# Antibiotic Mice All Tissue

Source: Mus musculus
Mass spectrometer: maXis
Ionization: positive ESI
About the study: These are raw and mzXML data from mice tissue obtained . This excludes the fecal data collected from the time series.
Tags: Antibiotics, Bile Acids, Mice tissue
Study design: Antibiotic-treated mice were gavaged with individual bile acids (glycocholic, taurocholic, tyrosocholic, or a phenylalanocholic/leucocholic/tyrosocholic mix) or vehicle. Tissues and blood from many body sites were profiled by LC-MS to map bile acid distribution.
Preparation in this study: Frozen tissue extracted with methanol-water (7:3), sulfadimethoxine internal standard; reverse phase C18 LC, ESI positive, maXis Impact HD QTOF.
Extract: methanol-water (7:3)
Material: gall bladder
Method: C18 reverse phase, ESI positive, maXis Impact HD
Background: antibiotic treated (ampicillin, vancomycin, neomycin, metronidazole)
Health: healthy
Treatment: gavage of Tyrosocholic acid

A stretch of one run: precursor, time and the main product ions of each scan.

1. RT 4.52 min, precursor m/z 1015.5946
mz | Int.
337.2514 | 98
460.2493 | 28
462.2658 | 999
463.2693 | 312
464.2802 | 263
465.2827 | 69
478.2603 | 53
480.2771 | 745
481.2800 | 211
482.2812 | 68
496.2706 | 33
498.2872 | 658
499.2899 | 173
500.2942 | 78
514.2866 | 27
516.2980 | 303
517.3005 | 98
518.2969 | 29
1015.5966 | 37

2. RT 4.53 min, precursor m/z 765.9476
mz | Int.
337.2507 | 83
338.2511 | 23
462.2660 | 999
463.2698 | 300
464.2753 | 176
465.2829 | 44
478.2632 | 24
480.2765 | 725
481.2806 | 231
482.2825 | 88
498.2867 | 696
499.2915 | 196
500.2882 | 59
501.2950 | 22
516.2985 | 349
517.3026 | 101
518.3022 | 38

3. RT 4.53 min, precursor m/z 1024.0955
mz | Int.
462.2681 | 188
463.2757 | 62
464.2810 | 44
480.2774 | 369
481.2777 | 106
482.2758 | 62
496.2624 | 26
498.2866 | 938
499.2910 | 215
500.2942 | 84
514.2865 | 34
516.2979 | 999
517.3013 | 389
518.2968 | 119
519.2990 | 28
533.3170 | 38
999.5942 | 23
1013.5730 | 46
1015.5948 | 605
1016.5941 | 364
1017.5950 | 197
1018.5997 | 67

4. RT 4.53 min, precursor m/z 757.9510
mz | Int.
319.2516 | 32
337.2519 | 111
338.2501 | 27
460.2509 | 31
462.2657 | 599
463.2680 | 231
464.1963 | 32
464.2811 | 999
465.2791 | 283
466.2843 | 79
480.2720 | 435
481.2237 | 31
481.2721 | 111
482.2876 | 133
483.2815 | 25
498.2889 | 233
499.2768 | 90
500.2996 | 42
501.3061 | 63
516.2856 | 106
517.3097 | 43
518.2877 | 29

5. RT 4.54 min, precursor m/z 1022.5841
mz | Int.
462.2667 | 191
463.2675 | 48
464.2721 | 44
480.2774 | 359
481.2847 | 149
482.2821 | 44
498.2877 | 653
499.2892 | 185
500.2880 | 119
501.2872 | 30
516.2977 | 999
517.3021 | 294
518.2990 | 97
519.3000 | 36
1013.5850 | 51
1015.5977 | 383
1016.5986 | 231
1017.5959 | 130
1018.6055 | 77
1019.5942 | 22

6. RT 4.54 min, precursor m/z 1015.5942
mz | Int.
337.2497 | 101
338.2566 | 23
462.2648 | 999
463.2693 | 307
464.2757 | 173
465.2761 | 34
480.2743 | 602
481.2784 | 188
482.2800 | 72
498.2869 | 446
499.2893 | 180
500.2874 | 49
516.2964 | 228
517.2994 | 69
1015.6010 | 29

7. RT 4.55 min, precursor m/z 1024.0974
mz | Int.
462.2656 | 260
463.2697 | 93
464.2701 | 32
480.2777 | 415
481.2790 | 117
482.2883 | 48
483.2726 | 24
498.2175 | 33
498.2878 | 999
499.2917 | 256
500.2956 | 81
516.2254 | 35
516.2995 | 999
517.3010 | 326
518.2957 | 98
519.3064 | 31
1013.5796 | 26
1015.5976 | 391
1016.5965 | 263
1017.6064 | 135
1018.6067 | 33
1019.5793 | 25

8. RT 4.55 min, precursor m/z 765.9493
mz | Int.
337.2486 | 108
462.2661 | 999
463.2671 | 266
464.2780 | 177
465.2801 | 45
480.2775 | 565
481.2803 | 213
482.2834 | 56
498.2874 | 625
499.2895 | 165
500.2834 | 52
516.2952 | 355
517.2991 | 102
518.2975 | 47

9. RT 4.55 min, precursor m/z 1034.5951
mz | Int.
337.2505 | 65
462.2658 | 999
463.2692 | 336
464.2672 | 93
480.2765 | 896
481.2799 | 308
482.2780 | 83
498.2871 | 992
499.2904 | 317
500.2896 | 87
501.2931 | 22
516.2980 | 506
517.3007 | 169
518.2987 | 54
1013.5789 | 41
1014.5837 | 28
1031.5887 | 390
1032.5936 | 257
1034.5948 | 53

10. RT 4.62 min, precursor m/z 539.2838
mz | Int.
148.0035 | 999
149.0060 | 63
187.1548 | 65
209.1314 | 80
211.1494 | 80
213.1576 | 59
295.2118 | 63
320.2341 | 64
337.2571 | 68
359.2317 | 125
377.2318 | 64
395.2567 | 285
413.2639 | 157
414.2704 | 107
463.2600 | 148
484.2476 | 299
485.2529 | 97
500.2118 | 92
501.2145 | 62
502.2222 | 93
502.2647 | 109
536.2406 | 86

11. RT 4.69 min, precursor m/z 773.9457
mz | Int.
319.2395 | 31
337.2559 | 117
338.2522 | 35
462.2104 | 33
462.2667 | 999
463.2689 | 347
464.2653 | 112
480.2772 | 920
481.2095 | 27
481.2802 | 177
482.2885 | 107
483.3118 | 35
498.2141 | 49
498.2874 | 817
499.2886 | 237
500.2797 | 100
501.2917 | 24
516.2432 | 43
516.2988 | 330
517.3073 | 79
518.3085 | 39
522.2690 | 23

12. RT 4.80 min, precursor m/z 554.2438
mz | Int.
121.0996 | 27
126.0199 | 33
148.0037 | 138
159.1193 | 58
175.1447 | 34
300.1391 | 34
377.2413 | 29
413.2563 | 67
484.2457 | 69
500.2177 | 94
502.2173 | 31
502.2787 | 35
517.1782 | 29
518.2247 | 46
519.2283 | 45
534.1933 | 42
534.2335 | 30
536.2391 | 240
537.2411 | 56
538.2383 | 32
538.2892 | 46
554.2434 | 999

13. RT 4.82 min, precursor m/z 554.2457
mz | Int.
95.0898 | 41
113.0514 | 45
148.0027 | 150
217.1620 | 55
267.1779 | 41
283.2372 | 42
295.2101 | 37
413.2785 | 64
475.3464 | 38
484.2422 | 59
502.2532 | 66
503.2769 | 48
518.2321 | 36
536.2341 | 273
537.2555 | 60
538.2373 | 58
538.2745 | 54
554.2466 | 999

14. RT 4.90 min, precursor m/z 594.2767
mz | Int.
126.0218 | 39
148.0001 | 34
179.0519 | 51
184.0592 | 36
227.1825 | 47
503.1394 | 32
536.1777 | 38
554.2385 | 60
555.2216 | 35
558.2588 | 80
560.2546 | 46
576.2599 | 163
577.2564 | 88
578.2730 | 36
594.2756 | 999

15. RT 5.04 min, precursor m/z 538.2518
mz | Int.
121.1105 | 49
129.0592 | 39
145.1050 | 50
147.9969 | 84
215.1872 | 55
219.0503 | 45
256.2080 | 38
486.2608 | 141
487.2742 | 45
502.2217 | 131
502.2525 | 83
504.2660 | 56
520.2414 | 446
521.1906 | 45
521.2385 | 98
523.2332 | 56
538.2452 | 999

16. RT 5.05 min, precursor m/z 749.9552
mz | Int.
464.1932 | 29
464.2864 | 999
465.2911 | 332
466.2918 | 121
467.2781 | 34
482.2975 | 324
483.2975 | 64
500.3094 | 53

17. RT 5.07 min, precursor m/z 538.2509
mz | Int.
95.0868 | 36
107.0820 | 42
126.0199 | 35
148.0026 | 67
173.0194 | 36
175.1462 | 37
215.1763 | 38
395.3051 | 39
464.2807 | 31
486.2701 | 31
502.2329 | 142
503.2392 | 69
520.1323 | 30
520.2465 | 208
521.1755 | 33
521.2341 | 45
521.2711 | 74
538.2504 | 999

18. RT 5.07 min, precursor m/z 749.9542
mz | Int.
201.1666 | 34
288.1284 | 22
464.2828 | 999
465.2864 | 309
466.2854 | 111
467.2889 | 26
482.2210 | 25
482.2940 | 296
483.2959 | 90
484.3121 | 24
500.3043 | 71

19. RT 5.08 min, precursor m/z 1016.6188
mz | Int.
208.0656 | 30
462.2183 | 23
462.2606 | 71
464.2811 | 999
465.2886 | 236
466.2817 | 87
467.2747 | 26
480.2776 | 55
482.2906 | 417
483.2992 | 165
484.2983 | 60
498.2885 | 47
499.2980 | 25
500.2614 | 30
500.3050 | 140
501.3027 | 57
504.2733 | 31
517.3275 | 90
522.2141 | 22
522.2825 | 207
523.2916 | 30
999.5481 | 25

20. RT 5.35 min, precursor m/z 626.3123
mz | Int.
289.0120 | 40
292.9142 | 49
329.9648 | 47
332.9295 | 36
333.9440 | 53
353.9443 | 65
391.9662 | 43
394.9576 | 44
394.9875 | 44
414.9846 | 37
416.9698 | 54
456.9746 | 50
459.0265 | 37
476.9946 | 78
477.9743 | 62
478.9942 | 104
539.9968 | 52
541.0058 | 220
559.0258 | 39
622.0229 | 97
623.0269 | 999
624.0275 | 259

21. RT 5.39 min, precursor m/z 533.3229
mz | Int.
86.0948 | 50
99.0533 | 47
104.1074 | 175
108.0122 | 48
125.0008 | 114
126.0216 | 159
139.0686 | 61
149.0145 | 49
184.0741 | 999
185.0773 | 125
208.9521 | 64
213.1725 | 49
221.1436 | 57
231.1751 | 48
241.1578 | 53
299.0932 | 47
337.2557 | 203
338.2341 | 46
462.2715 | 70
463.2763 | 52
516.3063 | 124

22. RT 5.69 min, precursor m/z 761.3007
mz | Int.
115.0915 | 42
131.0706 | 48
144.9574 | 45
167.0343 | 48
184.0705 | 354
195.0872 | 40
239.0962 | 64
251.1472 | 38
265.0885 | 42
284.1219 | 68
299.1384 | 999
300.1151 | 84
300.1433 | 215
363.2154 | 49
475.0995 | 47
475.1720 | 515
517.1642 | 52
583.2412 | 55
661.3056 | 44
722.9699 | 51

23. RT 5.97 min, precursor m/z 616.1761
mz | Int.
212.8508 | 25
229.1553 | 26
246.8975 | 25
257.2234 | 26
319.2439 | 31
362.1830 | 28
373.1671 | 26
406.9931 | 26
459.2029 | 29
462.2645 | 39
463.2550 | 31
470.4785 | 27
498.1557 | 47
521.1231 | 32
532.5618 | 26
542.1204 | 31
555.1641 | 71
557.1589 | 654
558.1637 | 201
559.1566 | 63
614.1814 | 72
616.1754 | 999

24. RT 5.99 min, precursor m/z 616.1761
mz | Int.
498.1425 | 30
499.1426 | 11
543.1445 | 11
544.1529 | 11
555.1643 | 35
556.1627 | 15
556.1989 | 13
557.1619 | 528
558.1646 | 181
559.1680 | 34
614.1789 | 73
616.1758 | 999

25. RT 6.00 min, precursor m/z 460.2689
mz | Int.
91.0546 | 50
95.0852 | 99
105.0706 | 51
107.0844 | 112
111.0450 | 72
119.0845 | 999
120.0896 | 85
133.0461 | 56
135.0778 | 418
136.0793 | 121
201.1689 | 62
264.9965 | 48
281.1538 | 57

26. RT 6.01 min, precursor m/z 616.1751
mz | Int.
498.1502 | 17
555.1682 | 35
557.1638 | 382
558.1119 | 9
558.1696 | 144
559.1740 | 22
614.1808 | 73
616.1778 | 999

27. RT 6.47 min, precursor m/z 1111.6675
mz | Int.
104.1062 | 256
184.0712 | 163
520.3426 | 39
542.3246 | 186
543.3304 | 47
544.2430 | 38
544.3391 | 999
545.3428 | 303
546.3428 | 59
550.3306 | 34
566.3270 | 118
567.3152 | 33
568.2213 | 37
568.3395 | 802
569.2687 | 38
569.3393 | 319
570.3451 | 35
590.3198 | 131
591.3233 | 64
647.4354 | 39
1109.6544 | 45
1111.6702 | 310

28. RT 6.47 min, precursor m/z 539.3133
mz | Int.
86.0586 | 21
86.0967 | 38
93.0730 | 21
104.1066 | 999
131.0893 | 20
146.9812 | 63
176.9944 | 24
181.0301 | 26
184.0720 | 349
222.0141 | 22
240.0995 | 54
314.0654 | 30
337.2735 | 112
338.2714 | 26
444.1994 | 20
473.1975 | 44
483.1797 | 44
483.2477 | 854
484.2469 | 49
502.2643 | 36
502.3326 | 76
503.3356 | 35

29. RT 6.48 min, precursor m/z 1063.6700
mz | Int.
104.1049 | 436
149.1275 | 37
184.0709 | 156
203.1146 | 39
520.3403 | 892
521.3479 | 385
522.3467 | 58
526.3376 | 35
542.3094 | 167
543.3099 | 84
544.2275 | 45
544.3368 | 999
545.3443 | 298
546.3177 | 38
558.3515 | 64
567.3264 | 63
568.3349 | 70
623.4386 | 37
781.1984 | 36
809.5535 | 34
1063.6681 | 329

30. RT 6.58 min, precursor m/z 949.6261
mz | Int.
104.1075 | 21
184.0416 | 21
184.0727 | 999
185.0778 | 118
186.0766 | 26
313.2708 | 27
454.2929 | 49
455.3159 | 23
478.3292 | 28
496.3392 | 554
497.3416 | 122
498.2597 | 27
498.3506 | 57

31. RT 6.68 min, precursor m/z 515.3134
mz | Int.
86.0940 | 26
104.1064 | 832
105.1082 | 25
146.9836 | 93
240.1017 | 33
313.2739 | 173
449.2017 | 42
459.2480 | 999
460.2553 | 71
475.2153 | 27
478.2657 | 25
478.3325 | 232
479.3334 | 41
485.7858 | 29
515.3174 | 45

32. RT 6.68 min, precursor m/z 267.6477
mz | Int.
86.0810 | 56
104.1058 | 449
105.1088 | 71
112.9921 | 124
124.9996 | 294
130.9987 | 169
149.0129 | 81
154.9456 | 55
162.9488 | 141
163.9746 | 54
172.9524 | 112
180.9564 | 75
184.0725 | 999
185.0737 | 76
192.9530 | 57
198.9670 | 241
210.0811 | 54
210.9729 | 55
216.9786 | 330
228.9868 | 134
244.0299 | 89
265.0908 | 53

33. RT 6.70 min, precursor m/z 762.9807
mz | Int.
104.1065 | 806
105.1067 | 48
106.1152 | 40
184.0719 | 999
185.0753 | 163
186.0768 | 79
459.2492 | 54
478.3192 | 51
496.3441 | 90
510.3463 | 39
515.8079 | 44
518.3262 | 263
519.3231 | 60
759.5713 | 44
760.5656 | 100
762.9718 | 44

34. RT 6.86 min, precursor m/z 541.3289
mz | Int.
83.0877 | 27
86.0961 | 37
104.1071 | 906
105.1058 | 37
121.1016 | 36
142.9362 | 23
146.9819 | 75
184.0744 | 111
240.1078 | 47
241.1325 | 23
334.9545 | 26
339.2890 | 68
340.2805 | 31
343.1612 | 23
475.2000 | 36
480.2414 | 27
485.2628 | 999
486.2715 | 55
504.2768 | 66
504.3416 | 68
505.3492 | 48
522.3544 | 41

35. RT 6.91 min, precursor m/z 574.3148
mz | Int.
86.0965 | 106
104.1058 | 128
107.0823 | 49
124.9981 | 47
126.0078 | 51
184.0724 | 999
184.1613 | 49
185.0734 | 77
186.0846 | 86
187.1476 | 39
189.0996 | 44
195.0397 | 35
216.9515 | 37
283.9711 | 36
385.2705 | 39
572.0336 | 85
572.3704 | 159

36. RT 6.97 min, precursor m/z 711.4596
mz | Int.
177.1092 | 45
184.0729 | 102
185.0532 | 35
349.2120 | 239
350.2191 | 95
365.2141 | 41
367.1586 | 60
367.2242 | 999
368.2267 | 320
369.2332 | 47
389.2048 | 56
445.1522 | 38
551.0459 | 35

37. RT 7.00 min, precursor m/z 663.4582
mz | Int.
325.2139 | 140
343.2230 | 999
344.2269 | 235
345.2278 | 43

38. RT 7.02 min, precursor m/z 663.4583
mz | Int.
325.2120 | 163
326.2191 | 32
341.2091 | 32
343.1789 | 49
343.2236 | 999
344.2279 | 202
345.2310 | 48

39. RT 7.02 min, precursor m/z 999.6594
mz | Int.
104.0925 | 23
341.1798 | 99
342.1816 | 43
359.1896 | 999
360.1932 | 346
361.1878 | 47
365.2000 | 24
377.1982 | 555
378.2049 | 92
379.2059 | 21
400.2128 | 24
643.3983 | 55
644.4272 | 22
661.4111 | 228
662.3480 | 23
662.4233 | 81
679.3312 | 37
679.4199 | 301
680.4252 | 112
681.4511 | 31

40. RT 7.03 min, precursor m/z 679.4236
mz | Int.
145.0501 | 48
171.1208 | 43
184.0710 | 105
197.1258 | 44
247.0769 | 48
286.1389 | 45
341.1762 | 745
342.1815 | 207
343.1726 | 68
359.1372 | 50
359.1885 | 999
360.1942 | 303
363.1901 | 61
377.2004 | 352
378.2006 | 86
379.2219 | 47
459.1396 | 41

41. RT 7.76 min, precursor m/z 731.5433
mz | Int.
184.0729 | 999
185.0773 | 60
377.2655 | 523
378.2679 | 130

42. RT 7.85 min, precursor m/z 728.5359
mz | Int.
184.0730 | 130
377.2661 | 999
378.2682 | 118

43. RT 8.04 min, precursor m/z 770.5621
mz | Int.
91.0566 | 68
107.0823 | 44
109.1029 | 58
123.1210 | 61
137.1281 | 83
146.9850 | 75
157.1084 | 44
184.0747 | 999
185.0806 | 59
185.1336 | 54
203.1782 | 77
234.9952 | 54
331.2822 | 50
341.3046 | 111
342.3052 | 64
627.5322 | 256
628.5189 | 112
628.5650 | 134

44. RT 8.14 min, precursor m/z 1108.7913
mz | Int.
721.4818 | 77
722.4869 | 45
778.5319 | 21
780.5559 | 999
781.4727 | 35
781.5587 | 460
782.5667 | 189
783.5756 | 29

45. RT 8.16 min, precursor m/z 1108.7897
mz | Int.
146.9742 | 31
597.4999 | 25
721.4802 | 107
722.4673 | 54
780.4183 | 34
780.5510 | 999
781.5633 | 406
782.5601 | 144
784.5604 | 23

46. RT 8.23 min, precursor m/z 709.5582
mz | Int.
184.0734 | 70
353.2670 | 999
354.2711 | 212
355.2751 | 31
377.2675 | 23
379.2816 | 782
380.2855 | 151

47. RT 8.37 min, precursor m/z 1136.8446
mz | Int.
184.0690 | 98
379.2948 | 52
721.4828 | 65
759.5706 | 60
776.5924 | 55
780.4368 | 55
780.5496 | 999
781.5454 | 376
782.5277 | 62
782.5625 | 160
783.5823 | 74

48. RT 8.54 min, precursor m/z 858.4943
mz | Int.
86.0945 | 129
104.1089 | 52
184.0728 | 999
185.0657 | 75
199.1140 | 80
203.1793 | 52
207.9935 | 60
268.0008 | 113
281.9830 | 75
282.9953 | 75
284.0017 | 175
366.3143 | 55
502.3288 | 57
509.2768 | 145
510.2940 | 96
564.2329 | 67
575.5126 | 52
600.5185 | 53
623.5019 | 62
672.5063 | 56
855.5799 | 53

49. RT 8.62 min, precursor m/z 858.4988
mz | Int.
86.0997 | 55
97.1025 | 44
184.0729 | 999
210.9247 | 46
268.0046 | 89
281.9865 | 145
283.9960 | 236
284.9966 | 44
288.2518 | 45
305.0166 | 47
313.2677 | 70
322.0089 | 147
339.1565 | 45
501.3244 | 43
575.4990 | 57
583.1857 | 54
599.5123 | 72
795.3220 | 45

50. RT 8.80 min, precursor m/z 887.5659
mz | Int.
119.0854 | 57
164.9983 | 70
184.0728 | 999
203.1728 | 65
229.9334 | 55
268.9930 | 66
283.0180 | 69
283.9965 | 160
339.2377 | 63
339.2841 | 72
341.3073 | 210
385.2727 | 98
395.3224 | 63
478.3319 | 66
627.5334 | 280
628.5351 | 256
629.5397 | 79

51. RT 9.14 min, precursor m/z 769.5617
mz | Int.
105.0667 | 26
125.0981 | 27
184.0401 | 58
184.0729 | 999
185.0742 | 104
295.1294 | 30
341.2666 | 25
341.3112 | 48
526.3153 | 29
624.5043 | 31
626.5077 | 36
627.5323 | 131
628.5367 | 90
629.5414 | 42
629.5891 | 26
769.5731 | 36

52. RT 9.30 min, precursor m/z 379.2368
mz | Int.
130.9958 | 57
224.0878 | 55
250.0969 | 54
251.0827 | 999
252.0748 | 228
253.0871 | 53
308.1510 | 245
321.1281 | 66
321.1640 | 88

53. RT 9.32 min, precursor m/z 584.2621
mz | Int.
197.1352 | 37
211.0822 | 38
227.1155 | 57
233.0690 | 37
251.0916 | 31
269.0994 | 80
270.1150 | 27
271.1095 | 31
285.7228 | 30
286.1312 | 256
287.1276 | 87
299.1395 | 999
299.3196 | 25
300.1140 | 29
300.1422 | 201
301.1526 | 42
326.3073 | 29
337.1656 | 26
388.1685 | 34
462.1982 | 29
510.2467 | 26

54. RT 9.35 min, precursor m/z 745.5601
mz | Int.
85.1026 | 43
93.0686 | 59
95.0868 | 126
119.0862 | 119
184.0734 | 999
185.0768 | 76
186.0779 | 44
203.1819 | 75
239.2358 | 47
266.2846 | 44
313.2751 | 136
314.2799 | 105
315.2833 | 95
330.2653 | 58
364.2660 | 82
385.2714 | 326
600.5087 | 202
601.5124 | 280
602.5107 | 65
603.5374 | 213
604.5529 | 108
605.5528 | 56

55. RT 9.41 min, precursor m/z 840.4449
mz | Int.
107.0831 | 58
136.1168 | 69
184.0719 | 999
185.0687 | 65
207.9978 | 95
215.1832 | 63
313.2699 | 179
369.1504 | 76
477.1527 | 66
487.2003 | 58
599.5046 | 149
600.5110 | 72
645.4351 | 53
656.5991 | 51
686.2899 | 58
699.4607 | 53

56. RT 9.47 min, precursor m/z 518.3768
mz | Int.
240.0969 | 50
249.0666 | 75
305.1319 | 404
306.1324 | 77
361.1068 | 55
361.1921 | 999
362.1924 | 118
417.1684 | 62
417.2514 | 262
418.2608 | 180
473.3091 | 144
474.3258 | 57

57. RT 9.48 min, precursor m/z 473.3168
mz | Int.
249.0649 | 489
250.0639 | 62
305.0483 | 40
305.0803 | 48
305.1307 | 847
306.1352 | 263
361.1917 | 999
362.1938 | 100
363.1918 | 55
417.2465 | 69
418.2664 | 55

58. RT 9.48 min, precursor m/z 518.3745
mz | Int.
184.0289 | 55
249.0747 | 48
305.1291 | 278
361.1909 | 999
362.1237 | 42
362.1982 | 193
363.1993 | 45
417.2596 | 263
418.2606 | 105
473.3261 | 56
474.3128 | 49

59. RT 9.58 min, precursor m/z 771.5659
mz | Int.
93.0686 | 58
95.0856 | 69
119.0869 | 84
121.1022 | 67
133.0991 | 57
184.0735 | 999
185.0758 | 97
203.1765 | 122
204.1805 | 55
267.2680 | 64
330.2811 | 80
339.2890 | 99
340.2970 | 100
341.3001 | 577
342.3079 | 202
385.2736 | 128
626.5198 | 244
627.5368 | 818
628.5370 | 600
629.5486 | 204
727.4689 | 70
769.5921 | 59

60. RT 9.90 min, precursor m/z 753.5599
mz | Int.
119.0827 | 43
129.0586 | 45
146.9828 | 114
171.1128 | 87
177.1684 | 44
184.0735 | 999
203.1774 | 114
213.1622 | 51
255.2169 | 47
266.2820 | 58
294.3202 | 49
330.2807 | 89
361.2721 | 329
362.2770 | 91
364.2542 | 104
365.2649 | 54
387.2808 | 58
392.2888 | 202
502.3253 | 44
611.5386 | 44
613.4662 | 67
613.5604 | 76

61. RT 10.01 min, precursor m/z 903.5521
mz | Int.
104.1088 | 77
184.0738 | 322
189.1716 | 76
266.0196 | 83
268.0049 | 365
281.9892 | 94
284.0002 | 999
284.9985 | 144
303.9639 | 85
305.9814 | 599
324.0278 | 116
339.2794 | 82
532.2574 | 81
563.2645 | 127
575.5192 | 78
589.2891 | 90
601.5193 | 182
602.4998 | 86
603.5216 | 103
605.5576 | 116
627.5383 | 229
628.5479 | 135

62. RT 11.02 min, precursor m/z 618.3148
mz | Int.
148.1246 | 91
317.0575 | 195
333.0768 | 158
335.0752 | 84
521.2171 | 999
522.2280 | 258
523.2216 | 373
558.4844 | 448
559.4974 | 210
560.4791 | 85
577.2859 | 223
578.2919 | 98
579.2914 | 133

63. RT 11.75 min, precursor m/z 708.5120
mz | Int.
216.9296 | 33
222.8791 | 40
337.2777 | 32
439.2057 | 184
440.2069 | 34
495.1789 | 67
495.2644 | 766
495.4256 | 31
496.2596 | 281
551.3280 | 999
552.2742 | 41
552.3289 | 302
553.3350 | 89
607.3286 | 69
607.3879 | 821
608.3295 | 31
608.3945 | 323
609.3918 | 87
663.4520 | 465
664.4579 | 293
665.4483 | 71
708.5087 | 31
